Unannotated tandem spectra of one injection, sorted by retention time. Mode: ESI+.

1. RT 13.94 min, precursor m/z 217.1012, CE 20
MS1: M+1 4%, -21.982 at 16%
msms <- data.frame(mz = c(50.0746, 55.9344, 96.8917, 108.9802, 128.0997, 130.0317, 131.0468, 143.1358, 185.9988, 217.1028),
  intensity = c(150, 633, 150, 150, 150, 150, 999, 150, 150, 383))

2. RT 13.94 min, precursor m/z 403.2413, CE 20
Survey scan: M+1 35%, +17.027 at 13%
msms <- data.frame(mz = c(64.0913, 65.9709, 91.9710, 131.8590, 174.0725, 184.0723, 189.0357, 197.9442, 205.2366, 243.0598, 282.0743, 327.0048, 362.0773, 403.2406),
  intensity = c(187, 187, 187, 187, 187, 999, 187, 187, 187, 187, 375, 500, 271, 853))

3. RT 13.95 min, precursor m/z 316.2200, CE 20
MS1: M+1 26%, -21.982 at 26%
msms <- data.frame(mz = c(51.9266, 80.9456, 148.8537, 165.9900, 194.0342, 219.8769, 223.0606, 223.8940, 236.2810, 256.1021, 261.1101, 314.3404, 316.2194),
  intensity = c(195, 500, 217, 195, 195, 195, 673, 413, 195, 195, 825, 195, 999))

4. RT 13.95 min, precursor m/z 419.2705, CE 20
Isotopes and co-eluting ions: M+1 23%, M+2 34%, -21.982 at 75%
msms <- data.frame(mz = c(58.0333, 69.0769, 98.9826, 122.1020, 132.0577, 155.0070, 250.1111, 263.0662, 341.3035, 343.1881, 361.3198, 397.7588, 401.2704, 419.2720),
  intensity = c(29, 120, 113, 113, 259, 210, 191, 103, 126, 123, 97, 210, 61, 999))

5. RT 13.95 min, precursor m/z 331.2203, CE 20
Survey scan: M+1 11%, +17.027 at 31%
msms <- data.frame(mz = c(49.9456, 51.9606, 57.0711, 68.9071, 117.0661, 161.1457, 168.9243, 171.1527, 172.1576, 187.1431, 315.7520, 331.2205),
  intensity = c(777, 166, 999, 166, 666, 166, 759, 166, 166, 870, 166, 925))

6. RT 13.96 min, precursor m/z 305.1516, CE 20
msms <- data.frame(mz = c(41.0016, 53.4140, 55.0063, 58.0632, 73.9893, 75.9489, 78.5751, 84.0708, 91.0523, 99.2325, 102.2900, 143.9111, 163.1107, 305.1512),
  intensity = c(780, 140, 140, 999, 140, 140, 140, 140, 765, 140, 140, 640, 687, 234))

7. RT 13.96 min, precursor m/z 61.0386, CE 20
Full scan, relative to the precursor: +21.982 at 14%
msms <- data.frame(mz = c(44.4288, 46.5316, 51.5197),
  intensity = c(999, 999, 999))

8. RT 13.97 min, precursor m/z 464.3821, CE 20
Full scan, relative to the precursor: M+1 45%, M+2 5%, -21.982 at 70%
msms <- data.frame(mz = c(61.0579, 68.8889, 104.1039, 115.9669, 118.8913, 155.8626, 156.0722, 178.9989, 233.9598, 234.0688, 262.7064, 405.3049, 426.2916, 464.3828),
  intensity = c(45, 45, 326, 45, 45, 45, 201, 266, 231, 176, 45, 216, 221, 999))

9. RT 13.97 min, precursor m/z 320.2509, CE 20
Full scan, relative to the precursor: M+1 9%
msms <- data.frame(mz = c(45.0321, 61.0385, 68.9306, 110.8753, 132.9622, 154.1718, 197.0650, 197.2239, 198.0592, 200.8623, 235.0887, 240.2647, 261.9732, 320.2485),
  intensity = c(179, 324, 77, 77, 77, 77, 77, 77, 77, 341, 239, 77, 77, 999))

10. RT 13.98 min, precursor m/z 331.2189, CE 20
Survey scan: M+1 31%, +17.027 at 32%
msms <- data.frame(mz = c(45.0723, 73.0275, 134.0191, 134.0687, 148.1125, 214.0063, 233.8136, 236.9144, 256.1096, 264.2646, 281.8960, 289.6970, 313.0260, 331.2219),
  intensity = c(147, 917, 147, 720, 147, 164, 147, 147, 147, 459, 147, 147, 999, 540))

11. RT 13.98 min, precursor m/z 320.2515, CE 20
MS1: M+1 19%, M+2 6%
msms <- data.frame(mz = c(44.9163, 52.9372, 55.0553, 56.9180, 194.0426, 244.9552, 251.1984, 259.1615, 320.2517),
  intensity = c(50, 50, 216, 55, 161, 50, 50, 166, 999))

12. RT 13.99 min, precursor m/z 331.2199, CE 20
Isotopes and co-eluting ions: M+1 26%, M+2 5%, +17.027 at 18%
msms <- data.frame(mz = c(57.0678, 91.1048, 137.1304, 148.0322, 228.9175, 237.0112, 240.2602, 245.8638, 310.9832, 331.2163),
  intensity = c(999, 155, 879, 155, 155, 155, 276, 155, 155, 603))

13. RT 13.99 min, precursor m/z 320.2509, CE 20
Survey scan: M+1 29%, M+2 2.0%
msms <- data.frame(mz = c(43.0175, 59.0700, 82.0270, 107.0621, 153.0618, 184.8876, 261.9605, 320.2495),
  intensity = c(116, 31, 31, 133, 110, 75, 31, 999))

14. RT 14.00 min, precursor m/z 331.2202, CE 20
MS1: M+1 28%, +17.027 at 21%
msms <- data.frame(mz = c(188.8952, 190.1784, 200.8538, 228.2806, 231.8589, 244.1343, 259.0710, 276.7213, 290.1198, 309.8976, 331.2195),
  intensity = c(77, 77, 370, 77, 77, 77, 190, 77, 77, 77, 999))

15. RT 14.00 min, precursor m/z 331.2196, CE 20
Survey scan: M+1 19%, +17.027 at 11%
msms <- data.frame(mz = c(57.0697, 121.1037, 140.9947, 218.8666, 240.2650, 275.2487, 313.2708, 331.2205),
  intensity = c(507, 66, 250, 66, 309, 66, 301, 999))

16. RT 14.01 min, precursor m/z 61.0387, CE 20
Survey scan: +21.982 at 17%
msms <- data.frame(mz = c(53.5335),
  intensity = c(999))

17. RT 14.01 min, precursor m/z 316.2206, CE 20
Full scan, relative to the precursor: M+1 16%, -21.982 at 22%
msms <- data.frame(mz = c(46.9950, 60.0806, 72.9546, 96.1135, 106.0598, 131.0520, 223.0625, 225.0392, 302.6800, 316.2185),
  intensity = c(282, 322, 72, 72, 72, 282, 258, 210, 72, 999))

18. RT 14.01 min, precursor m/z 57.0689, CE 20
msms <- data.frame(mz = c(40.4230, 43.0402, 45.6078, 47.3219),
  intensity = c(999, 999, 999, 999))

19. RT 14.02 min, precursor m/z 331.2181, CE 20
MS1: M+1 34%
msms <- data.frame(mz = c(41.0379, 115.9805, 137.0606, 157.1209, 173.9523, 189.8838, 219.0011, 219.1132, 250.0508, 254.2116, 271.1617, 277.0849, 305.2832, 331.2203),
  intensity = c(340, 61, 421, 61, 61, 224, 333, 61, 197, 61, 156, 88, 61, 999))

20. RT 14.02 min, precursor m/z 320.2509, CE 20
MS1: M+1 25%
msms <- data.frame(mz = c(79.0034, 87.8669, 149.0589, 199.8060, 213.0348, 243.2902, 254.1564, 259.1166, 320.2503),
  intensity = c(20, 20, 20, 20, 20, 20, 20, 20, 999))

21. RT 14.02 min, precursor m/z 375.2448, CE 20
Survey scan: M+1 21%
msms <- data.frame(mz = c(61.0404, 84.0276, 93.0853, 120.9619, 128.0375, 195.2292, 211.7635, 212.1109, 296.1211, 317.0406, 327.8812, 330.9621, 332.1931, 375.2454),
  intensity = c(60, 16, 16, 16, 59, 16, 16, 96, 231, 108, 16, 16, 66, 999))

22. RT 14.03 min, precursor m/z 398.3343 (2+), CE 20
msms <- data.frame(mz = c(45.0328, 57.0681, 60.0807, 61.0390, 71.0727, 71.0844, 85.1004, 98.9838, 124.9973, 184.0719, 263.2420, 271.1531, 296.2896, 368.7515),
  intensity = c(644, 818, 436, 852, 355, 342, 322, 416, 999, 939, 322, 557, 577, 389))

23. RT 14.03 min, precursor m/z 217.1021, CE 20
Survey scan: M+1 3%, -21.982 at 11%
msms <- data.frame(mz = c(129.0014, 150.9937, 156.1749, 206.8746),
  intensity = c(237, 237, 999, 237))

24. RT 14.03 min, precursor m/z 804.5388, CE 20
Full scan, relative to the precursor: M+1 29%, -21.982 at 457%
msms <- data.frame(mz = c(146.9813, 184.0703, 185.0742, 203.1770, 210.9938, 258.2471, 586.5925, 601.5143, 621.4858, 622.5482, 624.5508, 746.4724, 784.5723, 804.5316),
  intensity = c(471, 999, 389, 251, 149, 205, 200, 415, 292, 215, 169, 174, 266, 528))

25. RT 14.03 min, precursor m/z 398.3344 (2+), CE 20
msms <- data.frame(mz = c(40.9633, 41.0371, 43.0537, 45.0317, 57.0697, 81.0558, 165.0857, 184.0713, 227.1298, 264.2642, 265.2652, 318.1044, 320.1120, 478.3191),
  intensity = c(234, 477, 572, 306, 338, 270, 225, 999, 194, 333, 239, 252, 198, 230))

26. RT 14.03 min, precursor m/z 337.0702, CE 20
msms <- data.frame(mz = c(49.5533, 55.0193, 56.9429, 57.0693, 69.0689, 75.5372, 78.2814, 80.9461, 93.1171, 94.3848, 95.9595, 114.0790, 155.0021, 267.9285),
  intensity = c(164, 872, 164, 363, 999, 164, 164, 999, 164, 164, 164, 164, 836, 381))

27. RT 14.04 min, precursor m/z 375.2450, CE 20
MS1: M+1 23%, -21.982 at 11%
msms <- data.frame(mz = c(45.9737, 60.0915, 89.8937, 119.1399, 125.0196, 141.8862, 179.1523, 190.7923, 195.0464, 240.0234, 266.0127, 285.9190, 296.1196, 375.2454),
  intensity = c(16, 16, 16, 16, 16, 16, 16, 16, 59, 48, 45, 87, 208, 999))

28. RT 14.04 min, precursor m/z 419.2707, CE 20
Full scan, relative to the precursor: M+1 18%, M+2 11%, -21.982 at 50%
msms <- data.frame(mz = c(61.0395, 80.9374, 89.0850, 98.9820, 109.9801, 120.9483, 136.9425, 188.9819, 333.1594, 359.1440, 370.0385, 375.1875, 395.1461, 419.2709),
  intensity = c(249, 28, 28, 120, 28, 158, 28, 85, 47, 110, 113, 104, 173, 999))

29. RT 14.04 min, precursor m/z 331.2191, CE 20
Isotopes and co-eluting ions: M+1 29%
msms <- data.frame(mz = c(147.0318, 190.9982, 197.7894, 204.0070, 233.2923, 279.9098, 284.2495, 309.8976, 312.8513, 316.0425, 331.2197),
  intensity = c(152, 525, 152, 576, 152, 152, 152, 152, 152, 152, 999))

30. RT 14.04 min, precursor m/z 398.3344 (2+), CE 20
msms <- data.frame(mz = c(43.0547, 45.0328, 61.0396, 78.0385, 86.0950, 184.0706, 203.0849, 262.2534, 264.2648, 265.2689, 272.1517, 296.2906, 318.1046, 339.8569),
  intensity = c(315, 342, 132, 162, 168, 999, 231, 237, 192, 150, 180, 447, 279, 147))

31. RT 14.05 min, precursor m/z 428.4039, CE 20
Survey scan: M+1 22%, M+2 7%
msms <- data.frame(mz = c(43.0528, 67.0538, 89.9056, 113.0606, 128.0072, 137.9801, 158.0895, 209.1158, 309.2703, 325.3044, 326.3102, 350.2262, 401.2269, 428.4026),
  intensity = c(336, 287, 40, 40, 40, 168, 181, 190, 172, 999, 256, 49, 44, 557))

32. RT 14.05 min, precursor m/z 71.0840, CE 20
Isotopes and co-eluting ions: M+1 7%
msms <- data.frame(mz = c(47.1146, 48.5822, 49.8081, 61.0082),
  intensity = c(692, 692, 692, 999))

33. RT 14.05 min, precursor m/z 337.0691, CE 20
msms <- data.frame(mz = c(41.0388, 43.0528, 53.4967, 55.1498, 57.0689, 60.3525, 73.8163, 80.7155, 85.0264, 144.8884, 193.8569, 281.0481, 321.3142, 337.0685),
  intensity = c(999, 550, 130, 130, 594, 130, 130, 145, 724, 232, 622, 304, 463, 912))

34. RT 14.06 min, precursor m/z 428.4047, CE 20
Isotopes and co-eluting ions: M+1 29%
msms <- data.frame(mz = c(43.0527, 129.9890, 162.9440, 166.9874, 197.1178, 248.0548, 320.1934, 321.2068, 325.3063, 325.3811, 327.3124, 368.9959, 397.7740, 428.4020),
  intensity = c(444, 102, 205, 401, 213, 341, 273, 273, 999, 213, 282, 341, 393, 811))

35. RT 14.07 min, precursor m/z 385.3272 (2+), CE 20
msms <- data.frame(mz = c(45.0238, 53.0378, 60.0805, 65.4613, 69.2546, 70.1219, 184.0700, 206.1921, 264.2646, 277.2104, 278.2846, 324.3245, 387.2284, 417.2857),
  intensity = c(52, 436, 293, 52, 52, 52, 999, 304, 539, 190, 270, 161, 190, 121))

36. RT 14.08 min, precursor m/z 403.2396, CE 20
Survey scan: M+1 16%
msms <- data.frame(mz = c(45.0330, 59.0086, 81.0618, 103.0736, 158.8237, 161.9448, 176.8707, 184.0693, 291.2882, 293.8823, 300.9324, 354.1931, 387.3177, 403.2433),
  intensity = c(289, 220, 62, 62, 62, 62, 62, 331, 62, 276, 62, 289, 324, 999))

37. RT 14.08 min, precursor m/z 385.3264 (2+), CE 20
msms <- data.frame(mz = c(40.4060, 58.8769, 59.1957, 69.9680, 72.3544, 93.0669, 104.1082, 106.6871, 170.8447, 184.0700, 241.1917, 261.2203, 264.2645, 340.3631),
  intensity = c(98, 98, 98, 98, 98, 467, 380, 98, 326, 869, 467, 337, 999, 217))

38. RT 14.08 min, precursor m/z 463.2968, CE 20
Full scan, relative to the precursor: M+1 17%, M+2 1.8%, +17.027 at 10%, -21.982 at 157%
msms <- data.frame(mz = c(45.0006, 100.0484, 105.8559, 115.8586, 123.0730, 169.9849, 194.0451, 202.1277, 206.0414, 237.1903, 306.9469, 315.1860, 442.1485, 463.2955),
  intensity = c(58, 58, 58, 58, 58, 237, 205, 58, 135, 58, 58, 340, 96, 999))

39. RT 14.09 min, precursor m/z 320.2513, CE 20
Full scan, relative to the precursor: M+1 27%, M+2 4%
msms <- data.frame(mz = c(80.9260, 122.0707, 146.0560, 173.0621, 207.1047, 226.9243, 311.3159, 313.0766, 320.2511),
  intensity = c(49, 49, 270, 49, 146, 49, 49, 49, 999))

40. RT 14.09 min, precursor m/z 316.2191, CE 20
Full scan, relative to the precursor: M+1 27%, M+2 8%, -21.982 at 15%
msms <- data.frame(mz = c(99.1355, 128.0515, 136.0450, 191.1746, 207.0283, 223.0608, 256.1901, 258.1002, 258.7537, 299.0603, 316.2210),
  intensity = c(138, 492, 676, 138, 353, 999, 138, 277, 230, 522, 938))

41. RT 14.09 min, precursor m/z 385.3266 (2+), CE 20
msms <- data.frame(mz = c(41.0398, 61.0392, 91.0689, 124.9983, 184.0708, 236.2323, 237.2367, 262.2490, 264.2653, 324.3217, 328.0261, 349.2077, 376.7618, 388.1776),
  intensity = c(241, 285, 164, 314, 999, 251, 222, 333, 111, 236, 169, 82, 227, 97))

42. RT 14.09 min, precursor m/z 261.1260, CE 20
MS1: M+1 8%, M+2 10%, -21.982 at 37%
msms <- data.frame(mz = c(55.9321, 70.9944, 71.0045, 71.9276, 136.9793, 173.0409, 190.8270, 256.2303, 261.1285),
  intensity = c(401, 299, 80, 146, 66, 197, 66, 66, 999))

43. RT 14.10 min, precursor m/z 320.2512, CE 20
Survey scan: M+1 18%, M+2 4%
msms <- data.frame(mz = c(64.9523, 82.0156, 115.9869, 153.8441, 173.2110, 180.9618, 245.8933, 271.9159, 279.8466, 301.8110, 320.2536),
  intensity = c(60, 60, 133, 60, 60, 60, 60, 60, 60, 60, 999))

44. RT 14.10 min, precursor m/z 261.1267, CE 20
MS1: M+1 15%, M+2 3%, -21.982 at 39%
msms <- data.frame(mz = c(102.0581, 111.9936, 114.9552, 150.9531, 189.2367, 209.9058, 211.0414, 261.1294),
  intensity = c(204, 204, 999, 795, 204, 204, 204, 818))

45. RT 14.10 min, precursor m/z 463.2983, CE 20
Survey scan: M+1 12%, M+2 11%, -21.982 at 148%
msms <- data.frame(mz = c(44.0494, 56.0472, 123.1134, 172.9854, 177.1617, 194.9354, 199.0247, 200.9367, 206.8974, 206.9131, 320.2500, 385.2858, 413.8129, 463.2929),
  intensity = c(428, 338, 511, 293, 255, 308, 398, 428, 255, 278, 308, 315, 248, 999))

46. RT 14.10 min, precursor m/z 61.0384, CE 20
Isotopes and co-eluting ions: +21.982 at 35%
msms <- data.frame(mz = c(54.1818),
  intensity = c(999))

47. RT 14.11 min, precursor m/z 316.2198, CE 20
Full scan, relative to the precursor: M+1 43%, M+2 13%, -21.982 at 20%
msms <- data.frame(mz = c(57.0689, 67.0528, 69.0037, 76.0240, 76.0346, 78.0653, 105.0298, 137.0051, 176.9878, 196.7827, 207.0280, 250.9738, 289.7794, 316.2210),
  intensity = c(671, 999, 123, 753, 205, 137, 931, 123, 123, 123, 520, 506, 329, 753))

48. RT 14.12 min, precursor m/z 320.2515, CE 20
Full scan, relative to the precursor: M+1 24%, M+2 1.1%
msms <- data.frame(mz = c(45.0417, 77.0046, 149.1302, 171.0134, 188.8952, 188.9471, 198.0190, 219.7837, 229.2220, 249.1005, 250.3173, 288.9484, 303.2141, 320.2514),
  intensity = c(14, 77, 57, 61, 14, 14, 77, 14, 14, 37, 14, 14, 35, 999))

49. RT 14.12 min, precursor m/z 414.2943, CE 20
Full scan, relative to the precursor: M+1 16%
msms <- data.frame(mz = c(119.0870, 124.9965, 166.0166, 167.9665, 184.0708, 195.1124, 201.1618, 266.1766, 281.2209, 309.8970, 385.7597, 403.7960, 404.3020, 414.2975),
  intensity = c(587, 659, 412, 412, 999, 515, 494, 525, 474, 515, 474, 494, 546, 598))

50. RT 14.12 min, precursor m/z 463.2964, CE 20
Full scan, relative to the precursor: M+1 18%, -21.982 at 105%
msms <- data.frame(mz = c(43.0546, 84.0839, 103.0517, 126.9657, 136.9870, 203.0694, 256.0218, 301.9669, 323.1538, 325.1007, 340.3142, 415.3236, 418.2240, 463.2964),
  intensity = c(264, 331, 230, 101, 365, 247, 180, 174, 258, 168, 196, 303, 202, 999))

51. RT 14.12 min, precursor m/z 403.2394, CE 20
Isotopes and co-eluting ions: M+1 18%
msms <- data.frame(mz = c(41.9135, 64.9169, 82.9434, 93.8739, 178.8894, 184.0717, 190.8487, 243.9968, 264.2700, 267.1629, 284.0693, 294.3111, 305.2309, 403.2418),
  intensity = c(58, 58, 58, 58, 58, 354, 58, 58, 284, 58, 58, 58, 122, 999))

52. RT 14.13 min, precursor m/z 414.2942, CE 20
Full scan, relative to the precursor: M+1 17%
msms <- data.frame(mz = c(53.0366, 121.0624, 147.0530, 157.0969, 173.0972, 184.0725, 226.0846, 265.1908, 278.2787, 279.2286, 334.2439, 339.2623, 359.1212, 414.2938),
  intensity = c(654, 327, 411, 373, 373, 439, 401, 364, 271, 458, 308, 401, 373, 999))

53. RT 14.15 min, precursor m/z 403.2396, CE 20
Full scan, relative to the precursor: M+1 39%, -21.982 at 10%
msms <- data.frame(mz = c(53.9021, 61.0800, 72.9546, 84.0896, 87.0306, 93.8587, 95.0832, 98.9866, 133.0840, 136.0591, 137.1301, 184.0667, 252.0335, 403.2383),
  intensity = c(80, 80, 80, 80, 168, 80, 159, 424, 336, 469, 345, 362, 424, 999))

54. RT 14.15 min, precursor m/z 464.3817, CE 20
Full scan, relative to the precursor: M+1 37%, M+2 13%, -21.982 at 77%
msms <- data.frame(mz = c(110.0690, 136.0461, 184.0682, 194.9112, 197.0189, 199.0885, 214.0679, 252.9724, 357.1422, 368.1295, 417.8167, 418.9806, 425.7996, 464.3780),
  intensity = c(746, 459, 540, 448, 482, 310, 310, 448, 459, 413, 689, 402, 448, 999))

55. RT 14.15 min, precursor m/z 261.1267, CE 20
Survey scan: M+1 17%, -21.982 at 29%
msms <- data.frame(mz = c(203.0404, 221.0391, 234.1020, 249.8202, 261.1296),
  intensity = c(86, 86, 86, 86, 999))

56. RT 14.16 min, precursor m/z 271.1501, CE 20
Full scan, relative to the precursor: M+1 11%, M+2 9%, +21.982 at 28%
msms <- data.frame(mz = c(40.9603, 41.0380, 41.0449, 46.0078, 77.0414, 111.0326, 134.8939, 144.9945, 254.2489),
  intensity = c(999, 818, 690, 164, 581, 164, 164, 581, 599))

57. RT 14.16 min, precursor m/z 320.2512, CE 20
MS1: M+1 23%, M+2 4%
msms <- data.frame(mz = c(41.0417, 45.0345, 68.0980, 84.0870, 152.9620, 156.1413, 198.1830, 280.2938, 281.1154, 288.2168, 310.8779, 314.3599, 320.2514),
  intensity = c(345, 218, 48, 330, 101, 48, 48, 48, 48, 48, 48, 48, 999))

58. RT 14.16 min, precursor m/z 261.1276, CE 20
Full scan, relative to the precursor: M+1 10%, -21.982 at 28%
msms <- data.frame(mz = c(41.0389, 80.1123, 85.9125, 93.0170, 137.9505, 189.9896, 200.8961, 201.8127, 202.7718, 242.1589, 257.0636, 261.1280),
  intensity = c(565, 91, 91, 91, 91, 262, 91, 91, 91, 91, 343, 999))

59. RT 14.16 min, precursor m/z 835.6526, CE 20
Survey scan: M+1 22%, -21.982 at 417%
msms <- data.frame(mz = c(138.0502, 184.0706, 236.0252, 265.2529, 518.3203, 611.6014, 650.5737, 651.5812, 652.6033, 652.6824, 653.5984, 654.5983, 775.5725, 835.6505),
  intensity = c(163, 445, 158, 191, 167, 191, 215, 325, 291, 163, 210, 330, 163, 999))

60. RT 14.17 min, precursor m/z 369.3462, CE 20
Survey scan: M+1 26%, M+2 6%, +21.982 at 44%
msms <- data.frame(mz = c(41.0408, 43.0533, 55.0559, 71.0714, 109.1000, 147.1160, 165.0891, 184.0710, 187.1471, 207.2069, 235.8922, 243.2066, 261.2388, 369.3461),
  intensity = c(213, 999, 84, 297, 232, 187, 458, 580, 193, 284, 193, 284, 264, 483))

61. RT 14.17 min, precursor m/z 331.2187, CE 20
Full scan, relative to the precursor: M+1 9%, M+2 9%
msms <- data.frame(mz = c(57.0684, 91.0496, 103.0515, 134.9962, 141.0430, 145.1132, 182.9930, 240.2403, 271.2033, 271.2609, 285.0927, 299.0432, 300.0633, 318.8148),
  intensity = c(781, 828, 859, 141, 999, 141, 141, 141, 687, 328, 141, 141, 141, 141))

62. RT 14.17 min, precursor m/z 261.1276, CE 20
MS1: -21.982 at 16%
msms <- data.frame(mz = c(45.0321, 79.0928, 104.0012, 168.0395, 196.7827, 216.8183, 261.1265),
  intensity = c(852, 132, 132, 132, 132, 132, 999))

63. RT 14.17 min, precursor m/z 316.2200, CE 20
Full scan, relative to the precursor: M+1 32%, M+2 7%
msms <- data.frame(mz = c(75.0233, 101.8676, 116.9578, 132.0504, 133.0058, 187.1451, 198.1255, 207.9838, 209.8330, 241.0010, 249.1747, 307.6936, 316.2193),
  intensity = c(333, 71, 159, 71, 71, 301, 71, 71, 71, 71, 71, 71, 999))

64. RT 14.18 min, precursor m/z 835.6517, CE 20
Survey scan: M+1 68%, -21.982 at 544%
msms <- data.frame(mz = c(168.0043, 184.0686, 507.6934, 556.3676, 644.1561, 648.6052, 650.5756, 652.5284, 652.5882, 722.5746, 775.5867, 776.5836, 833.6507, 835.6535),
  intensity = c(299, 268, 260, 291, 307, 354, 488, 440, 999, 252, 252, 496, 393, 566))

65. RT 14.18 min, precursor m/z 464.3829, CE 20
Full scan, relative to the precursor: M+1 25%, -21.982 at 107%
msms <- data.frame(mz = c(57.0685, 110.1007, 141.9963, 184.0708, 194.9948, 216.0858, 292.2732, 305.2424, 365.2594, 367.3159, 383.2422, 385.2909, 436.3127, 464.3831),
  intensity = c(229, 339, 313, 330, 423, 347, 229, 398, 339, 262, 364, 195, 296, 999))

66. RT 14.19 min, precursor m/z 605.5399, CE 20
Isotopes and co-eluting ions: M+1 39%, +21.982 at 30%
msms <- data.frame(mz = c(43.0542, 86.0378, 128.9513, 208.7733, 225.9404, 235.7981, 275.2591, 277.0845, 295.0287, 314.7864, 401.2933, 455.6796, 603.5223, 605.5389),
  intensity = c(119, 98, 554, 98, 98, 98, 98, 250, 98, 98, 293, 98, 152, 999))

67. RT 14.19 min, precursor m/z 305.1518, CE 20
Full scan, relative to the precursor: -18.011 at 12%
msms <- data.frame(mz = c(65.0917, 105.0442, 121.0961, 136.1179, 144.1455, 145.0963, 147.0775, 168.2046, 200.7714, 242.1932, 244.3038, 261.2868, 269.7845, 305.1517),
  intensity = c(65, 261, 109, 319, 65, 319, 203, 65, 65, 65, 65, 65, 65, 999))

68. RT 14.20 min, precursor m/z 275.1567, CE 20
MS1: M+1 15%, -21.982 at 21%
msms <- data.frame(mz = c(57.0792, 87.0056, 87.0203, 103.9595, 116.8725, 133.0629, 138.1499, 153.1742, 174.8074, 183.9175, 187.1882, 189.0508, 247.1359, 275.1573),
  intensity = c(269, 76, 76, 76, 76, 151, 76, 76, 76, 311, 76, 999, 101, 361))

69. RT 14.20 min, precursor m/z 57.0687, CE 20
msms <- data.frame(mz = c(41.1376, 43.5926, 44.5420, 45.0818),
  intensity = c(999, 999, 999, 999))

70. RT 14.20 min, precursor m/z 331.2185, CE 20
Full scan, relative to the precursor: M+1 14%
msms <- data.frame(mz = c(42.9228, 53.9021, 55.9146, 59.0507, 85.0264, 93.8983, 103.0800, 125.9774, 166.9837, 170.9838, 172.9854, 190.1545, 314.0784, 331.2181),
  intensity = c(54, 54, 54, 54, 327, 54, 54, 54, 54, 279, 285, 54, 139, 999))

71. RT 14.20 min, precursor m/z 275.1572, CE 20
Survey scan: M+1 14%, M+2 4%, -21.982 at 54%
msms <- data.frame(mz = c(57.0697, 66.0411, 71.0343, 104.0619, 115.0528, 123.0431, 167.8745, 199.8460, 228.9936, 256.7439, 257.1918),
  intensity = c(999, 150, 150, 699, 849, 733, 150, 150, 150, 150, 566))

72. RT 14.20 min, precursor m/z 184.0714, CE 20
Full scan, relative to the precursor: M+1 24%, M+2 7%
msms <- data.frame(mz = c(49.9879, 56.0496, 66.9475, 96.9412, 121.0640, 144.8880, 151.0536, 174.8781, 175.8209),
  intensity = c(176, 823, 646, 176, 999, 176, 176, 176, 176))

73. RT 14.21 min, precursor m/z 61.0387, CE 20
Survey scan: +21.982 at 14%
msms <- data.frame(mz = c(40.7213, 45.1895, 50.8428, 52.8640),
  intensity = c(999, 999, 999, 999))

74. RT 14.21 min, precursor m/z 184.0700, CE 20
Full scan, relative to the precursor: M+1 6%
msms <- data.frame(mz = c(41.0379, 45.0319, 85.9517, 141.8600),
  intensity = c(612, 999, 795, 184))

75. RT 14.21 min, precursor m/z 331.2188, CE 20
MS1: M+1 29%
msms <- data.frame(mz = c(54.0418, 71.0858, 71.9299, 96.1212, 100.9954, 102.0613, 106.0598, 112.1182, 138.8435, 150.9415, 225.0065, 302.0436, 313.2708, 331.2213),
  intensity = c(630, 547, 123, 123, 123, 123, 123, 794, 123, 123, 438, 684, 342, 999))

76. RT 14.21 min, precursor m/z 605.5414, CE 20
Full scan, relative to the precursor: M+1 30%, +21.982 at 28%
msms <- data.frame(mz = c(41.0452, 51.0222, 55.0530, 140.8770, 177.1116, 226.9462, 228.8984, 230.7474, 251.0363, 283.9051, 290.1252, 430.1196, 493.1071, 605.5400),
  intensity = c(422, 127, 563, 127, 872, 324, 127, 127, 464, 127, 127, 267, 352, 999))

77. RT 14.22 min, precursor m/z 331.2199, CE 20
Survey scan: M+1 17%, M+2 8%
msms <- data.frame(mz = c(43.0546, 58.0788, 124.9599, 134.9981, 166.8335, 171.0828, 172.8140, 197.9728, 244.9208, 250.0534, 267.9547, 280.2991, 281.1365, 331.2211),
  intensity = c(289, 59, 59, 434, 59, 59, 59, 388, 59, 243, 59, 59, 59, 999))

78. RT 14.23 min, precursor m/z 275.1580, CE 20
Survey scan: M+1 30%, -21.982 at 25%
msms <- data.frame(mz = c(56.0463, 74.9607, 133.1345, 161.9779, 170.9019, 193.9007, 270.7302, 270.7767),
  intensity = c(999, 333, 120, 253, 120, 120, 120, 120))

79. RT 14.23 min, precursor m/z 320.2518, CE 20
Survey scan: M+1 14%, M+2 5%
msms <- data.frame(mz = c(115.1053, 156.1099, 207.2568, 227.8344, 272.1648, 303.2271, 320.2511),
  intensity = c(111, 111, 432, 111, 111, 111, 999))

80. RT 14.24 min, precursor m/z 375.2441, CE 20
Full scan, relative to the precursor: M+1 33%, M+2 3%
msms <- data.frame(mz = c(104.0621, 157.9890, 168.8759, 177.0923, 206.2241, 226.0160, 257.2730, 262.0750, 265.8953, 296.1214, 297.1220, 326.8372, 357.2790, 375.2443),
  intensity = c(16, 16, 16, 54, 16, 16, 16, 16, 16, 402, 23, 57, 52, 999))

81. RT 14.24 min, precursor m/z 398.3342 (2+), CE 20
msms <- data.frame(mz = c(43.0539, 57.0692, 73.0274, 98.9837, 124.9973, 184.0732, 184.0877, 185.0745, 262.2485, 264.2635, 272.1497, 291.2348, 296.2930, 318.1028),
  intensity = c(326, 999, 413, 413, 333, 818, 413, 434, 319, 833, 304, 290, 355, 739))

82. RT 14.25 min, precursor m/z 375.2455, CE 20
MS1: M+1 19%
msms <- data.frame(mz = c(45.0320, 124.9317, 137.0933, 150.1120, 185.0929, 200.9719, 209.1896, 238.1256, 259.8610, 261.9122, 296.1227, 320.1271, 349.8084, 375.2436),
  intensity = c(115, 25, 112, 112, 91, 25, 102, 25, 25, 25, 354, 126, 209, 999))

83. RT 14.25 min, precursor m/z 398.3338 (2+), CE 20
msms <- data.frame(mz = c(41.0380, 42.0332, 43.0537, 45.0314, 55.0532, 56.9619, 57.0686, 71.0844, 73.0272, 124.9959, 184.0713, 262.2528, 264.2668, 318.1031),
  intensity = c(173, 369, 309, 173, 176, 211, 359, 369, 217, 359, 999, 561, 369, 381))

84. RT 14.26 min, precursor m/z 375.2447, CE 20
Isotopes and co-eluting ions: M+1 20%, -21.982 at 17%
msms <- data.frame(mz = c(153.9535, 157.0757, 178.8158, 235.1035, 284.2621, 296.1219, 296.1387, 307.2940, 320.0875, 320.1633, 331.1648, 331.2249, 333.1617, 375.2450),
  intensity = c(49, 86, 14, 14, 45, 295, 76, 14, 42, 14, 43, 82, 14, 999))

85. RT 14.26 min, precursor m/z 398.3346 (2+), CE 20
msms <- data.frame(mz = c(43.0537, 45.0344, 53.0376, 57.0689, 86.0950, 104.0540, 121.0631, 124.9971, 133.0836, 184.0720, 220.6137, 262.2520, 300.1912, 371.2603),
  intensity = c(302, 424, 308, 285, 343, 447, 581, 279, 418, 999, 296, 743, 395, 308))

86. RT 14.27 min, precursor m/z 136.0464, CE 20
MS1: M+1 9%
msms <- data.frame(mz = c(40.9141, 55.0436, 61.8860, 91.0808, 119.9166),
  intensity = c(999, 999, 999, 999, 999))

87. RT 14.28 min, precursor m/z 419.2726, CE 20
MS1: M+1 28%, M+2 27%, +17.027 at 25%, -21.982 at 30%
msms <- data.frame(mz = c(65.0512, 111.0873, 111.0996, 131.1669, 138.1259, 157.0599, 187.0720, 241.0275, 252.1007, 252.1272, 337.1675, 400.2793, 403.1466, 419.2707),
  intensity = c(34, 118, 61, 34, 34, 163, 144, 106, 137, 38, 186, 103, 95, 999))

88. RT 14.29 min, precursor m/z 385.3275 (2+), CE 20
msms <- data.frame(mz = c(43.8170, 45.9737, 46.8302, 48.1210, 81.0701, 98.9838, 123.0382, 124.9985, 125.0951, 177.1269, 177.2493, 184.0710, 293.1043, 306.1033),
  intensity = c(48, 48, 48, 48, 331, 267, 347, 192, 166, 91, 155, 999, 203, 69))

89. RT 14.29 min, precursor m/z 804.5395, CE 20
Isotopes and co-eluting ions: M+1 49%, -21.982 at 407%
msms <- data.frame(mz = c(146.9816, 184.0697, 186.0755, 203.1751, 319.9523, 497.1841, 507.1328, 547.4667, 623.4790, 788.1160, 801.9635, 802.5876, 802.6862, 804.5391),
  intensity = c(454, 999, 107, 100, 143, 104, 137, 140, 104, 100, 165, 134, 295, 548))

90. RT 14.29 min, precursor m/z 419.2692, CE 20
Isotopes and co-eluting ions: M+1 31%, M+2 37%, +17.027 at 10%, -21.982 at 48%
msms <- data.frame(mz = c(51.9073, 58.9143, 65.0386, 67.0528, 77.8897, 81.0678, 96.0319, 127.0309, 154.0108, 184.9201, 236.0298, 278.1721, 409.8228, 419.2685),
  intensity = c(30, 30, 98, 253, 30, 138, 30, 142, 30, 30, 30, 172, 223, 999))

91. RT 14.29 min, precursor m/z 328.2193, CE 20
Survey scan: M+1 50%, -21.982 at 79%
msms <- data.frame(mz = c(45.0326, 45.0375, 64.0007, 68.9306, 75.0253, 91.0536, 161.1298, 166.9797, 204.9260, 206.1499, 246.0794, 254.0160, 269.1340, 328.2180),
  intensity = c(630, 569, 138, 138, 584, 615, 138, 138, 138, 999, 184, 707, 799, 845))

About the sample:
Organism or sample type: Homo sapiens
Acquired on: Bruker TIMS tof MS
Study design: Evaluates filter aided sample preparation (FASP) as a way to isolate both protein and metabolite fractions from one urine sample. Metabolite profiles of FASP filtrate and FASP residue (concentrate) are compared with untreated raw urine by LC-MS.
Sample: material: urine; extract: untreated raw urine; chromatography: Reversed phase; Bruker Intensity Solo 1.8 C18-2 (2.1 × 100 mm 1.8 μm 90 Å); factor: Metabolite peak Area; sample source: Urine
Project: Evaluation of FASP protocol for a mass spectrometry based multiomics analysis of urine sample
